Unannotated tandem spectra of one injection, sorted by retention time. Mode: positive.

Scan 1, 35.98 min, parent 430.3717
95.085 344
136.066 356
137.088 344
147.118 363
159.120 312
165.089 999
173.097 331
226.953 420
235.200 363
239.132 363
273.221 528
325.324 643
371.266 312
415.231 363

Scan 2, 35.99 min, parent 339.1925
127.027 534
147.005 534
147.171 500
184.073 465
189.119 488
215.175 592
237.159 453
248.114 569
250.097 500
281.276 523
303.240 500
337.121 569
337.205 511
337.235 999

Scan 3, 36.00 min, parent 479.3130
109.879 476
123.065 514
164.049 485
226.919 476
239.135 580
308.295 999
310.300 485
344.706 561
389.235 533
402.318 619
442.161 552
458.294 580
459.299 580
461.245 485

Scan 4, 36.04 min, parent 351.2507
111.882 236
125.001 288
179.032 208
179.116 208
184.073 376
201.154 236
243.140 220
256.305 224
295.286 256
311.087 232
331.305 344
349.183 476
349.233 999
351.251 823

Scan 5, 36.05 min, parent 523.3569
130.159 341
198.971 335
270.279 329
283.261 329
341.309 999
354.300 366
376.345 391
408.299 341
421.272 484
483.369 410
520.476 422
521.344 354
521.542 385
523.360 919

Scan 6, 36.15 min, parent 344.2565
91.055 338
106.048 430
147.113 330
149.138 400
174.126 415
184.075 515
250.018 315
277.179 392
277.964 377
299.146 323
301.223 446
311.262 330
322.178 323
344.255 999

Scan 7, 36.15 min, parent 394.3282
98.983 245
136.123 250
137.083 226
155.014 254
158.066 250
163.070 226
173.133 231
186.150 231
198.965 240
242.189 264
279.172 221
371.756 250
392.326 254
394.325 999

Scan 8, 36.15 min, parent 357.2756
113.059 882
137.128 779
179.033 955
191.079 705
191.178 734
201.162 764
213.062 705
227.120 734
241.255 749
266.200 720
270.137 764
332.309 720
338.871 999
339.285 808

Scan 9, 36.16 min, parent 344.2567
74.889 279
106.134 264
117.069 218
161.138 294
173.000 238
201.173 218
232.152 289
233.183 294
260.066 223
264.260 269
310.235 223
323.279 279
325.208 243
344.256 999

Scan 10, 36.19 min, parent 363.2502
68.897 722
109.069 652
156.978 555
172.071 750
181.108 763
201.075 819
226.951 999
239.000 569
292.114 610
327.087 652
330.379 916
342.690 680
347.039 972
361.289 597

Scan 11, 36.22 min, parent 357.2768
125.116 435
126.034 427
131.070 370
154.129 427
161.126 395
209.153 419
247.238 403
249.120 435
262.177 370
264.306 427
303.166 403
332.288 387
355.251 443
357.275 999

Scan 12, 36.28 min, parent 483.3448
118.086 427
123.051 470
142.939 444
264.244 470
279.824 470
280.976 427
343.208 487
395.262 512
464.318 444
466.332 478
480.156 521
481.229 538
481.304 555
483.342 999

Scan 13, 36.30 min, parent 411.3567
157.107 181
175.146 170
183.122 189
184.064 177
221.228 211
251.243 181
251.271 189
303.131 177
313.273 181
343.216 215
387.207 181
393.319 170
409.192 999
411.356 173

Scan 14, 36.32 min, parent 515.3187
121.102 558
147.110 546
171.112 558
177.162 546
204.137 546
215.154 569
231.047 639
307.233 569
339.186 581
468.352 558
477.393 546
513.307 895
513.336 988
515.312 999

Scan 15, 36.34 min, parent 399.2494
115.070 620
145.015 759
157.102 923
219.204 670
225.098 733
269.050 594
282.279 645
299.166 999
375.766 885
378.767 632
379.313 645
379.340 632
397.284 594
397.323 961

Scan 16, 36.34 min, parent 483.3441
171.101 300
177.170 294
197.118 282
214.257 306
232.124 411
308.294 380
317.259 313
318.254 276
344.216 607
365.210 368
481.278 417
481.309 435
481.367 374
483.348 999

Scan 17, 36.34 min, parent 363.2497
117.073 286
159.208 286
161.078 314
263.214 281
305.754 275
307.150 387
308.196 270
308.221 342
329.262 270
347.224 264
361.196 326
361.231 999
361.326 258
363.252 881

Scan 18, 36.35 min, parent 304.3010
105.066 244
107.087 297
151.024 185
175.165 263
194.132 307
205.095 263
212.239 214
247.087 161
260.996 200
263.201 249
267.139 278
279.196 219
284.195 263
304.298 999

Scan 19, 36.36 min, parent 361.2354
107.040 275
189.076 275
191.063 258
218.087 281
218.157 247
231.168 270
237.116 270
249.111 314
258.164 342
263.156 230
280.277 236
359.237 281
359.289 241
361.232 999

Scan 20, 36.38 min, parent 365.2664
159.115 166
167.066 163
189.128 151
217.087 256
223.089 265
229.087 166
284.876 148
307.147 194
327.184 173
333.291 166
347.265 151
358.444 151
363.246 210
365.266 999

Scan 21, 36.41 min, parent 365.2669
136.955 157
144.982 127
195.136 141
217.079 252
234.122 138
235.103 135
267.240 184
296.165 157
300.930 127
301.034 146
307.159 263
313.216 157
363.250 292
365.267 999

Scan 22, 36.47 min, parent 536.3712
125.018 372
137.058 393
142.028 999
143.027 379
168.991 372
197.079 365
312.129 393
354.760 413
381.675 455
397.375 675
459.295 427
502.849 427
516.351 482
536.366 620

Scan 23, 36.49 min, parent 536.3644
97.071 293
126.031 282
142.026 999
184.069 361
185.077 272
215.199 261
233.186 319
241.172 261
257.727 277
397.370 738
409.211 267
533.377 559
534.272 319
534.374 350

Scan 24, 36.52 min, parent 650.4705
143.921 483
262.248 604
281.086 419
353.248 516
355.278 411
408.283 451
471.357 475
496.343 709
509.454 677
611.617 443
647.422 733
647.503 596
648.393 475
650.468 999

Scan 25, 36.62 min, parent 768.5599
124.999 243
131.088 275
184.074 971
185.079 383
263.275 257
265.244 261
353.256 247
425.365 257
595.370 243
605.559 299
628.533 331
712.796 280
766.576 943
768.550 999

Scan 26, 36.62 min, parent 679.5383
95.095 295
191.178 335
294.306 312
295.255 318
312.286 363
317.207 556
515.768 312
538.522 999
538.566 301
539.518 885
552.481 346
677.365 312
677.505 358
679.528 505

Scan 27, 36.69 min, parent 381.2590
95.083 269
121.103 264
131.962 269
210.144 228
238.119 269
245.141 238
266.171 360
268.156 390
305.240 254
315.257 233
345.212 249
363.290 233
379.245 426
381.263 999

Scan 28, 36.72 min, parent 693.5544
91.055 453
130.086 383
184.078 397
233.153 390
356.265 581
357.280 446
495.217 489
552.530 999
553.542 439
673.459 383
691.104 418
691.540 404
693.547 468
693.564 432

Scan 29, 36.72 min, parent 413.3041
83.057 474
95.087 463
102.131 474
147.115 443
207.157 515
222.196 443
239.228 443
253.193 505
271.199 515
314.277 535
353.279 443
356.996 453
393.325 453
411.366 999

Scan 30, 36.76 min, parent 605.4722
85.002 234
209.078 244
211.139 244
220.120 244
226.956 297
244.904 268
299.235 249
335.127 322
446.347 239
450.284 283
514.378 307
602.419 268
603.404 297
605.472 999

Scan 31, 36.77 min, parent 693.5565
215.145 749
227.125 647
242.935 602
326.294 817
335.133 749
382.261 602
389.264 658
552.522 999
552.574 829
552.613 613
553.538 613
690.476 840
691.457 875
691.542 772

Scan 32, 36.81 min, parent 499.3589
104.104 263
186.058 280
213.088 263
235.158 269
360.766 291
369.184 307
405.791 313
453.348 280
459.197 285
459.235 351
463.759 274
495.815 280
496.856 340
497.350 999

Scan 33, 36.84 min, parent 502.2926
149.095 247
218.189 252
279.240 261
322.700 280
339.289 362
344.200 238
459.240 312
460.938 243
461.266 325
499.322 280
499.383 390
500.282 238
500.364 367
502.294 999

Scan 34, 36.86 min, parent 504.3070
164.010 337
203.124 299
232.009 266
273.701 266
379.146 282
407.331 282
459.236 364
461.260 375
474.426 299
490.415 304
501.364 413
502.288 624
502.331 271
504.301 999

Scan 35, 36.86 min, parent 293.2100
129.092 121
159.128 201
163.105 149
179.171 224
196.092 215
220.176 201
246.138 140
251.151 210
269.046 191
273.254 168
277.222 201
290.179 163
291.224 163
293.211 999

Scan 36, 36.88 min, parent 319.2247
106.085 430
157.841 343
174.087 321
205.186 328
216.138 292
234.920 292
258.221 292
273.888 365
274.122 357
274.152 379
288.147 350
308.098 314
317.158 525
317.206 999

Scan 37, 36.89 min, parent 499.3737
116.068 561
121.102 473
145.032 456
233.158 456
244.207 543
252.205 500
339.284 701
361.253 482
421.228 447
463.737 447
475.297 526
483.354 464
497.374 798
499.369 999

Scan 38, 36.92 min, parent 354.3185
101.047 436
131.079 412
163.111 412
168.015 412
201.173 436
235.176 420
264.268 999
279.229 420
331.295 904
334.289 539
339.264 468
343.278 500
352.197 729
352.250 840

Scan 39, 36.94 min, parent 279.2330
64.058 398
117.065 520
135.116 979
149.124 459
169.977 591
171.976 479
179.139 560
193.050 500
195.189 601
201.046 469
219.213 500
262.228 408
263.240 459
277.217 999

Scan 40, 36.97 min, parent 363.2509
154.082 337
158.965 233
165.092 293
168.144 261
204.092 250
224.169 299
243.097 250
263.072 255
267.093 223
324.947 233
331.218 391
331.247 310
347.061 239
363.248 999

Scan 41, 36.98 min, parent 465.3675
132.094 268
149.093 430
158.099 285
180.138 424
189.163 324
195.164 268
276.240 262
280.160 273
306.217 257
375.354 262
453.298 290
459.257 285
463.307 999
465.373 921

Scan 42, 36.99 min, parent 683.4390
164.017 245
249.186 212
271.151 250
275.187 233
293.206 229
318.229 220
412.242 212
539.519 347
671.454 216
681.366 237
681.429 292
681.504 309
681.601 313
683.432 999

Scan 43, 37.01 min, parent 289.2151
45.054 42
124.989 148
218.995 139
228.140 173
238.896 25
244.208 232
250.003 143
251.042 185
267.050 257
287.031 93
287.195 485
287.208 152
287.214 219
289.212 999

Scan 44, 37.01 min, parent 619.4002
137.135 251
166.126 237
202.130 246
225.159 438
285.236 233
400.231 246
443.345 251
481.295 228
493.291 224
596.273 219
616.571 397
617.401 219
617.419 283
619.401 999

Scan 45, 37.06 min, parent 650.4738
150.090 301
168.981 306
264.264 451
306.144 295
358.267 333
509.460 999
510.465 440
568.411 322
647.376 354
647.446 414
648.434 349
648.450 387
648.545 387
650.475 660

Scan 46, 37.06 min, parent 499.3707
145.032 395
149.134 395
184.070 467
216.138 387
226.950 532
265.192 475
293.270 411
301.883 387
316.282 395
331.214 411
339.238 411
458.270 604
497.294 790
497.363 999

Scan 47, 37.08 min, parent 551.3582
95.091 453
101.069 479
142.023 445
164.926 512
225.107 588
277.133 453
395.375 588
408.805 579
528.671 479
539.380 437
548.358 831
549.297 621
549.373 999
551.355 982

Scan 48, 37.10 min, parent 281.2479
52.044 89
95.081 89
105.064 87
169.115 105
171.021 91
205.187 101
211.003 97
225.179 131
236.223 91
246.229 93
259.155 105
279.186 99
279.236 101
281.249 999

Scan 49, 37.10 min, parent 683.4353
194.123 236
272.131 212
313.237 208
384.153 248
522.423 240
538.509 263
539.524 488
546.328 212
640.944 244
667.394 232
679.473 212
681.434 291
681.474 268
683.442 999

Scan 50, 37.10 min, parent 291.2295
101.083 278
145.108 352
149.104 210
177.086 250
205.093 216
207.148 290
224.747 227
227.132 244
267.035 307
271.246 233
286.684 216
289.100 210
289.220 233
291.231 999

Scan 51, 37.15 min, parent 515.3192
91.102 157
95.083 175
137.066 172
194.151 144
371.764 154
446.277 233
447.290 154
467.316 142
482.832 142
512.518 331
513.337 278
513.513 253
513.548 190
515.319 999

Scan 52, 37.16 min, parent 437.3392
61.906 732
143.092 886
145.094 760
151.119 760
216.147 802
229.186 746
261.826 732
291.214 732
331.225 774
403.312 732
408.142 732
435.136 732
435.263 999
435.343 689

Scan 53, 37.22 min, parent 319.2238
106.063 206
129.074 151
145.101 186
177.162 141
236.134 154
252.155 151
265.164 170
278.694 209
285.225 177
303.696 164
306.687 148
315.182 154
317.208 809
319.221 999

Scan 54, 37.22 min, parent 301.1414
125.067 106
161.100 170
180.981 103
212.244 109
224.103 94
245.082 132
263.185 167
276.128 138
289.685 150
292.195 150
299.105 212
299.212 176
299.266 94
301.141 999

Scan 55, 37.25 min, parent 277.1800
112.046 301
121.026 375
144.092 261
149.021 999
149.143 380
161.088 250
172.115 284
177.104 238
188.049 267
221.110 301
222.007 284
235.042 244
245.166 278
277.178 244

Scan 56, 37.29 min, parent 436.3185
109.067 271
171.016 243
174.111 238
187.139 243
213.161 252
257.191 257
265.199 285
287.213 271
420.320 319
433.227 571
433.278 300
433.299 457
434.235 433
436.319 999

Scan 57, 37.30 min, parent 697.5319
154.141 231
236.993 336
266.291 262
279.236 228
325.252 239
360.125 228
534.518 285
552.531 239
553.536 397
561.472 274
694.441 374
694.491 336
695.448 390
697.533 999

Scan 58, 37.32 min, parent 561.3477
123.038 397
131.088 442
137.057 420
164.009 366
265.980 397
283.220 420
403.364 427
548.410 465
549.411 526
558.851 420
559.314 663
559.388 663
559.420 488
561.342 999

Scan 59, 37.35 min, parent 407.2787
123.117 390
173.136 430
247.244 414
332.231 398
341.194 430
344.259 390
361.182 422
369.127 479
371.199 398
391.279 398
405.157 398
405.257 999
405.303 715
407.275 641

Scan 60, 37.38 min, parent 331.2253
91.056 323
97.108 389
177.157 316
198.086 323
219.116 316
221.225 382
239.238 323
240.133 389
240.268 345
265.098 404
269.282 338
277.898 360
329.242 426
331.226 999

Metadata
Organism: Mus musculus
Mass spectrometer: maXis
Sample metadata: material: feces
Study: Autism MIA mouse model 20140808
Tags: proteomics
